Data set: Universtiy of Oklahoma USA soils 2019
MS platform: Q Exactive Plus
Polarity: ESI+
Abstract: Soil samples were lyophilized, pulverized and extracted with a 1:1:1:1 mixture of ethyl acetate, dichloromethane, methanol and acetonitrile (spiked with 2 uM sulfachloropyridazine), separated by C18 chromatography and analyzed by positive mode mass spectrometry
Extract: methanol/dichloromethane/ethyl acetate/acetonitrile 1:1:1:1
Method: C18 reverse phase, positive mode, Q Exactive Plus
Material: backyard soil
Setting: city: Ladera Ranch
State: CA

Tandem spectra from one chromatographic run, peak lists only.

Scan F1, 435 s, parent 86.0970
[57.058]=4
[58.066]=15
[69.034]=22
[69.070]=40
[86.097]=100

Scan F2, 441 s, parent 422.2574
[56.964]=6
[56.967]=10
[285.190]=2
[307.194]=16
[319.193]=4
[325.204]=27
[333.209]=14
[335.227]=3
[337.203]=4
[343.215]=2
[345.210]=5
[348.222]=5
[351.219]=17
[363.220]=45
[374.236]=5
[381.230]=100
[399.241]=91
[404.247]=12
[417.250]=2
[422.257]=45

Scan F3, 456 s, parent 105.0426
[60.958]=19
[79.055]=49
[95.049]=100
[103.054]=53
[105.045]=26

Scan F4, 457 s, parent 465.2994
[67.055]=7
[69.959]=8
[81.070]=12
[91.055]=5
[93.070]=7
[95.086]=11
[103.054]=6
[105.070]=18
[107.086]=10
[109.101]=9
[119.085]=15
[121.101]=8
[131.049]=19
[131.086]=9
[133.101]=14
[135.117]=7
[137.060]=20
[145.101]=12
[147.116]=12
[151.075]=8
[161.132]=14
[163.075]=9
[175.148]=12
[187.075]=12
[189.091]=6
[201.090]=6
[201.164]=10
[215.106]=8
[243.138]=10
[271.170]=13
[285.183]=5
[297.184]=6
[337.216]=20
[396.212]=8
[419.293]=21
[465.297]=100

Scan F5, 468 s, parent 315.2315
[55.055]=4
[69.070]=3
[81.070]=3
[83.086]=3
[91.054]=2
[93.070]=1
[95.086]=3
[105.070]=2
[107.086]=2
[109.101]=2
[117.070]=3
[119.086]=2
[121.101]=1
[123.117]=5
[131.085]=2
[133.101]=1
[135.044]=2
[145.065]=2
[147.080]=3
[149.096]=2
[157.064]=1
[161.096]=3
[171.080]=4
[173.096]=1
[175.111]=1
[177.091]=11
[185.096]=6
[187.112]=15
[199.112]=4
[213.127]=4
[219.138]=3
[227.143]=6
[245.116]=1
[269.189]=5
[273.184]=14
[315.230]=100

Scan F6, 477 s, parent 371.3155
[55.055]=41
[57.071]=57
[67.055]=64
[69.070]=68
[71.086]=35
[79.055]=28
[81.070]=100
[83.086]=45
[85.102]=18
[93.070]=33
[95.086]=95
[97.065]=16
[97.101]=32
[105.070]=7
[107.086]=34
[109.101]=38
[111.080]=13
[111.117]=11
[119.086]=13
[121.101]=36
[123.117]=18
[133.101]=7
[135.117]=47
[137.133]=7
[149.132]=14
[151.148]=5
[153.128]=6
[159.116]=15
[177.128]=7
[285.011]=6
[289.289]=13
[307.298]=12
[317.285]=17
[335.294]=47
[353.283]=15
[371.312]=59

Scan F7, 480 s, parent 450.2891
[56.966]=12
[335.224]=18
[347.222]=4
[353.235]=20
[361.241]=14
[373.239]=4
[376.250]=6
[379.252]=12
[391.251]=48
[402.268]=4
[409.262]=100
[427.272]=53
[432.277]=11
[450.289]=49

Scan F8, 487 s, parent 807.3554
[59.050]=6
[71.050]=2
[135.042]=49
[176.068]=2
[247.093]=70
[359.146]=100
[471.198]=82
[583.250]=41
[695.303]=19
[807.354]=29

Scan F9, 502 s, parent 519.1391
[73.047]=30
[91.058]=52
[114.073]=15
[149.045]=29
[167.055]=45
[190.071]=7
[221.084]=3
[223.063]=4
[225.043]=11
[227.022]=3
[239.095]=7
[266.998]=19
[281.050]=15
[283.030]=21
[285.010]=2
[299.061]=100
[322.076]=5
[326.964]=2
[344.976]=25
[359.028]=9
[367.991]=4
[415.036]=17

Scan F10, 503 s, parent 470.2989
[69.070]=2
[81.070]=2
[95.086]=5
[107.086]=3
[148.037]=100
[186.091]=10
[220.203]=5
[429.274]=2

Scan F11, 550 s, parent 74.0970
[56.050]=12
[57.034]=2
[57.071]=2
[74.097]=100

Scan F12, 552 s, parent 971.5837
[117.091]=3
[153.052]=2
[203.143]=9
[219.174]=30
[301.176]=16
[327.157]=2
[333.166]=3
[357.202]=3
[369.203]=27
[371.220]=5
[413.229]=7
[427.245]=4
[429.223]=2
[443.240]=7
[459.235]=8
[473.249]=4
[589.350]=4
[631.397]=4
[635.352]=3
[677.389]=13
[694.367]=8
[703.416]=6
[733.425]=10
[734.436]=10
[766.428]=5
[858.459]=3
[869.520]=4
[881.521]=3
[895.531]=5
[896.517]=2
[897.511]=17
[915.521]=5
[923.564]=8
[938.586]=77
[953.567]=4
[971.583]=100

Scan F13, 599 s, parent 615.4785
[57.034]=3
[57.071]=6
[59.050]=17
[67.055]=2
[69.045]=2
[81.070]=2
[87.045]=2
[96.056]=6
[177.088]=100
[179.104]=7
[193.120]=56
[309.202]=12
[337.234]=20
[469.352]=19
[497.383]=5

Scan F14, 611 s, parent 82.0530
[54.035]=46
[55.038]=100
[56.050]=3
[65.039]=3
[67.030]=10
[67.042]=16
[80.050]=3
[82.053]=30

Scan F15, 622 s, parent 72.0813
[53.039]=1
[54.034]=2
[55.019]=6
[55.055]=31
[56.050]=2
[57.058]=10
[70.066]=1
[72.081]=100

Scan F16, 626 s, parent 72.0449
[53.039]=3
[54.035]=7
[55.019]=16
[55.055]=100
[56.050]=6
[57.058]=37
[69.980]=4
[70.066]=3
[72.045]=63

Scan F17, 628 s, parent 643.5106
[57.071]=8
[58.066]=4
[59.050]=9
[96.056]=4
[163.072]=2
[177.088]=100
[179.104]=10
[193.120]=71
[337.234]=41
[409.292]=3
[497.381]=31

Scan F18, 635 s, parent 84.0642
[56.050]=55
[57.054]=100
[67.030]=5
[67.055]=2
[84.064]=74

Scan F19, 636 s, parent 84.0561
[56.050]=55
[57.054]=100
[67.030]=7
[67.055]=3
[84.056]=82

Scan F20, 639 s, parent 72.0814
[53.039]=1
[54.035]=2
[55.019]=5
[55.055]=30
[56.050]=2
[57.058]=12
[70.066]=1
[72.081]=100

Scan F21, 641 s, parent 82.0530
[54.035]=43
[55.038]=100
[67.030]=6
[67.042]=11
[80.050]=2
[82.053]=23

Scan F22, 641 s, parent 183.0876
[51.945]=2
[56.050]=3
[58.943]=11
[59.061]=4
[69.070]=3
[70.066]=2
[74.938]=5
[75.946]=3
[86.097]=3
[92.948]=3
[96.048]=3
[98.962]=19
[100.051]=2
[114.956]=55
[115.964]=43
[116.972]=100
[117.980]=50
[126.967]=2
[132.967]=23
[133.974]=4
[139.988]=42
[140.996]=21
[143.958]=4
[155.983]=5
[156.991]=5
[158.071]=3
[161.970]=18
[175.988]=3

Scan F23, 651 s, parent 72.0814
[53.039]=1
[54.035]=1
[55.019]=7
[55.055]=29
[56.050]=2
[57.058]=13
[70.066]=1
[72.081]=100

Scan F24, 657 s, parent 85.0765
[56.050]=2
[57.045]=3
[58.066]=19
[68.050]=28
[85.076]=100

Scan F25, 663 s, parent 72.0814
[53.039]=1
[54.035]=1
[55.019]=8
[55.055]=33
[56.050]=2
[57.058]=14
[70.066]=2
[72.081]=100

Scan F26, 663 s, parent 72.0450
[53.039]=4
[54.035]=6
[55.019]=26
[55.055]=100
[56.050]=8
[57.058]=40
[70.066]=4
[72.045]=67

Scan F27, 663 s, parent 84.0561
[56.050]=55
[57.054]=100
[67.030]=5
[67.055]=3
[84.056]=83

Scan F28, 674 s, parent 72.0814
[53.039]=2
[54.034]=1
[55.019]=8
[55.055]=30
[56.050]=2
[57.058]=12
[70.066]=1
[72.081]=100

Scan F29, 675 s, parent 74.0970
[56.050]=48
[57.034]=4
[57.071]=1
[74.097]=100

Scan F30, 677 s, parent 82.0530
[54.035]=44
[55.038]=100
[65.039]=3
[67.030]=9
[67.042]=13
[80.050]=3
[82.053]=24

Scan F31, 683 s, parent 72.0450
[53.039]=3
[54.035]=3
[55.019]=25
[55.055]=100
[56.050]=7
[57.058]=39
[70.066]=4
[72.045]=47

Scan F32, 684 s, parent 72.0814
[53.039]=1
[54.035]=1
[55.019]=8
[55.055]=32
[56.050]=2
[57.058]=12
[70.066]=2
[72.081]=100

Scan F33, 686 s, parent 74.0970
[56.050]=47
[57.034]=3
[57.071]=1
[58.066]=1
[74.097]=100

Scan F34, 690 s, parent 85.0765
[56.050]=2
[57.045]=2
[58.066]=21
[68.050]=30
[85.076]=100

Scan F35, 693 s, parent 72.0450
[53.039]=3
[54.035]=3
[55.019]=30
[55.055]=100
[56.050]=7
[57.058]=42
[70.066]=4
[72.045]=50

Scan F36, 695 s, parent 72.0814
[53.039]=2
[54.034]=1
[55.019]=8
[55.055]=28
[56.050]=2
[57.058]=11
[70.066]=2
[72.081]=100

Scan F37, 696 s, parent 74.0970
[56.050]=55
[57.034]=4
[57.071]=1
[74.097]=100

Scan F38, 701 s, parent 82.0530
[54.035]=43
[55.038]=100
[67.030]=6
[67.042]=14
[80.050]=2
[82.053]=21

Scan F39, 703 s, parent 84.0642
[56.050]=59
[57.054]=100
[67.030]=6
[67.055]=5
[84.064]=86

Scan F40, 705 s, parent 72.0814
[53.039]=1
[54.035]=1
[55.019]=8
[55.055]=29
[56.050]=2
[57.058]=11
[70.066]=1
[72.081]=100
